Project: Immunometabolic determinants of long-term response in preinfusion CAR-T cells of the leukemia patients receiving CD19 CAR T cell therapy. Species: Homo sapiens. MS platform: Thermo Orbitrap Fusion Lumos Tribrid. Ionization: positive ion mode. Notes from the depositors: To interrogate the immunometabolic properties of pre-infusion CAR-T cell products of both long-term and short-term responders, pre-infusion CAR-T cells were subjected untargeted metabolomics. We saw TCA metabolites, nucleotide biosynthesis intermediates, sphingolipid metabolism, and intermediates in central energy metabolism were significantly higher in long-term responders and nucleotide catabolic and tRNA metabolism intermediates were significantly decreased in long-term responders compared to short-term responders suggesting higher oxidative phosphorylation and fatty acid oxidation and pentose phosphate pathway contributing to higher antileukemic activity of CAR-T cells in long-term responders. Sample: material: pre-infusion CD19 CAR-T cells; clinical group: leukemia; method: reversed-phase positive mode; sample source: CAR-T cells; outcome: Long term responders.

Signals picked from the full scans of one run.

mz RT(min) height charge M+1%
112.0139 2.10 2.1e5 - -
213.0797 2.10 2.1e5 - -
150.0478 2.10 2.0e5 - -
627.1101 2.10 1.9e5 - -
140.0705 2.10 1.8e5 - -
210.0609 2.11 5.9e5 - -
413.0446 2.11 2.3e5 - -
215.0162 2.12 1.3e6 - -
125.0363 2.12 7.8e5 - -
118.9426 2.12 7.3e5 - -
448.1179 2.12 1.9e5 - -
139.0025 2.13 2.4e5 - -
286.0096 2.14 2.1e5 - -
108.0444 2.14 1.9e5 - -
130.0498 2.16 1.5e6 - -
145.0680 2.16 4.5e5 - -
141.0658 2.17 9.4e5 - -
113.0345 2.17 9.1e5 - -
127.1117 2.17 2.2e5 - -
137.1324 2.18 1.2e6 - -
113.1072 2.18 8.4e5 - -
135.9453 2.18 7.1e5 - -
129.0546 2.19 2.1e5 - -
124.0393 2.20 7.5e5 - -
127.0389 2.21 9.1e5 1 11
123.1168 2.21 3.7e5 - -
431.0860 2.21 1.9e5 - -
143.0815 2.22 1.6e6 - -
135.9453 2.22 9.0e5 - -
446.1206 2.22 8.1e5 - -
156.0655 2.22 2.4e5 - -
152.0319 2.22 1.9e5 - -
126.0549 2.23 6.8e5 - -
178.2861 2.23 2.9e5 - -
137.0960 2.23 2.5e5 - -
113.0345 2.25 9.1e5 - -
331.0022 2.25 2.5e5 - -
124.0393 2.26 7.5e5 - -
135.1168 2.26 3.5e5 - -
147.1129 2.26 2.0e5 - -
127.0389 2.28 8.6e5 - -
118.9426 2.29 9.0e5 - -
226.0426 2.31 3.6e5 - -
137.1324 2.32 1.2e6 - -
139.0501 2.33 4.6e5 - -
135.9453 2.34 1.0e6 - -
664.1159 2.34 2.1e5 1 59
341.0524 2.34 1.9e5 - -
126.0549 2.35 6.7e5 - -
332.5620 2.35 3.3e5 2 29
118.9426 2.36 1.0e6 - -
113.0345 2.36 8.2e5 - -
126.1364 2.36 7.0e5 - -
113.1072 2.37 8.0e5 - -
116.9661 2.37 8.0e5 - -
124.0393 2.37 7.7e5 - -
139.0501 2.37 5.6e5 - -
109.1011 2.37 4.7e5 - -
129.0658 2.38 5.7e5 - -
121.0396 2.39 2.1e5 - -
139.0501 2.40 5.5e5 - -
200.9723 2.40 3.6e5 - -
127.0390 2.41 8.7e5 - -
113.0345 2.42 7.9e5 - -
125.0363 2.42 7.8e5 - -
112.0392 2.43 3.0e5 - -
371.0656 2.44 2.0e5 - -
116.9661 2.45 8.1e5 - -
145.0680 2.45 4.3e5 - -
126.1365 2.46 7.3e5 - -
137.1324 2.47 1.2e6 - -
124.0393 2.47 7.7e5 - -
114.0549 2.47 6.4e5 - -
178.2843 2.47 3.8e5 - -
141.1273 2.47 1.9e5 - -
135.9453 2.48 1.1e6 - -
213.9227 2.48 2.2e5 - -
139.0501 2.50 4.8e5 - -
184.9694 2.50 2.8e5 - -
113.1072 2.52 7.5e5 - -
116.9661 2.53 8.9e5 - -
115.1117 2.53 2.6e5 - -
176.9807 2.53 2.1e5 - -
127.0389 2.56 8.3e5 - -
127.0753 2.58 3.5e5 - -
284.0304 2.58 2.3e5 - -
136.0756 2.59 7.7e5 - -
504.1083 2.59 2.0e5 - -
371.0736 2.60 5.0e5 - -
137.1324 2.61 1.2e6 - -
124.0393 2.61 8.6e5 - -
113.1072 2.62 6.3e5 - -
105.0483 2.62 5.7e5 - -
140.0690 2.62 1.8e5 - -
181.0261 2.65 6.5e5 - -
130.0498 2.66 8.8e5 - -
125.0363 2.66 8.2e5 - -
185.0340 2.66 7.8e5 - -
113.1072 2.66 7.1e5 - -
129.0658 2.66 6.1e5 - -
115.0501 2.66 5.2e5 - -
371.1236 2.66 4.5e5 - -
207.0114 2.66 4.1e5 - -
202.0326 2.66 2.8e5 - -
159.0652 2.66 2.2e5 - -
299.0302 2.67 1.2e6 1 11
395.9988 2.67 2.4e5 - -
274.9551 2.67 2.2e5 - -
211.9916 2.68 2.8e5 - -
179.0166 2.69 6.8e5 - -
405.1094 2.69 4.8e5 - -
197.0271 2.69 2.7e5 - -
307.0381 2.70 8.3e5 - -
202.9967 2.70 6.7e5 - -
267.0801 2.70 5.6e5 - -
239.9867 2.70 4.0e5 - -
305.0901 2.70 4.0e5 - -
178.2852 2.70 3.6e5 - -
191.0340 2.70 3.3e5 - -
222.9839 2.71 1.1e6 - -
289.0751 2.71 8.8e5 - -
316.0328 2.71 7.5e5 - -
167.0229 2.71 6.6e5 - -
145.0410 2.71 6.4e5 - -
420.0739 2.71 6.3e5 1 18
287.0794 2.71 5.8e5 - -
211.0331 2.71 5.1e5 - -
183.0383 2.71 5.1e5 - -
194.9889 2.71 2.0e5 - -
201.9906 2.72 7.0e5 - -
202.0007 2.72 4.2e5 - -
103.0359 2.73 8.4e5 - -
367.0459 2.73 2.7e5 - -
193.0226 2.73 2.4e5 - -
305.0407 2.73 2.0e5 - -
227.0223 2.74 1.4e6 - -
137.1324 2.74 1.3e6 - -
285.0097 2.74 8.9e5 - -
109.1011 2.74 4.7e5 - -
221.9761 2.74 3.6e5 - -
123.1168 2.74 3.4e5 - -
184.0277 2.74 3.2e5 - -
355.0958 2.74 1.8e5 - -
245.2296 2.75 1.2e6 - -
165.0546 2.75 7.8e5 1 14
123.0441 2.75 4.4e5 1 17
381.0345 2.75 2.7e5 - -
204.0631 2.75 1.9e5 - -
119.0491 2.75 1.8e5 - -
118.0862 2.76 1.6e6 - -
115.0865 2.76 5.8e5 - -
224.0683 2.76 3.5e5 - -
137.0790 2.76 2.1e5 - -
113.0345 2.77 9.8e5 - -
147.0441 2.77 2.4e5 - -
322.0770 2.78 3.0e5 - -
246.2330 2.78 2.1e5 - -
113.1072 2.80 6.9e5 - -
183.0766 2.80 2.2e5 - -
116.1069 2.83 2.2e5 - -
149.0449 2.84 6.4e5 - -
116.9661 2.85 8.1e5 - -
113.0345 2.87 1.1e6 - -
126.0549 2.87 7.9e5 - -
130.0498 2.87 7.6e5 - -
228.0218 2.87 2.0e5 - -
127.0390 2.88 9.2e5 1 8
114.0549 2.88 5.9e5 - -
135.9453 2.89 1.0e6 - -
141.0658 2.89 8.7e5 - -
113.9636 2.89 6.4e5 - -
376.1280 2.89 2.5e5 - -
308.0912 2.91 2.5e5 - -
106.9919 2.92 3.5e5 - -
118.9426 2.93 1.0e6 - -
113.0345 2.95 8.6e5 - -
118.0862 2.96 1.6e6 - -
299.0795 2.96 1.2e6 - -
135.9453 2.96 1.1e6 - -
124.0393 2.98 7.4e5 - -
429.0888 2.99 7.0e5 - -
131.0523 2.99 3.6e5 - -
375.0776 2.99 3.6e5 - -
593.1576 2.99 2.7e5 - -
390.1121 2.99 2.2e5 - -
283.0304 3.01 1.3e6 - -
227.0399 3.01 2.8e5 - -
116.9661 3.02 8.4e5 - -
127.0389 3.02 8.2e5 - -
329.0053 3.02 6.0e5 - -
371.0792 3.02 5.7e5 - -
132.1017 3.03 7.6e5 - -
613.1590 3.04 1.4e6 1 24
322.0770 3.04 3.8e5 - -
484.1167 3.04 3.2e5 - -
635.1409 3.04 1.9e5 - -
308.0820 3.05 6.6e5 2 30
268.9784 3.06 1.0e6 - -
126.0549 3.06 6.7e5 - -
227.2191 3.06 5.5e5 - -
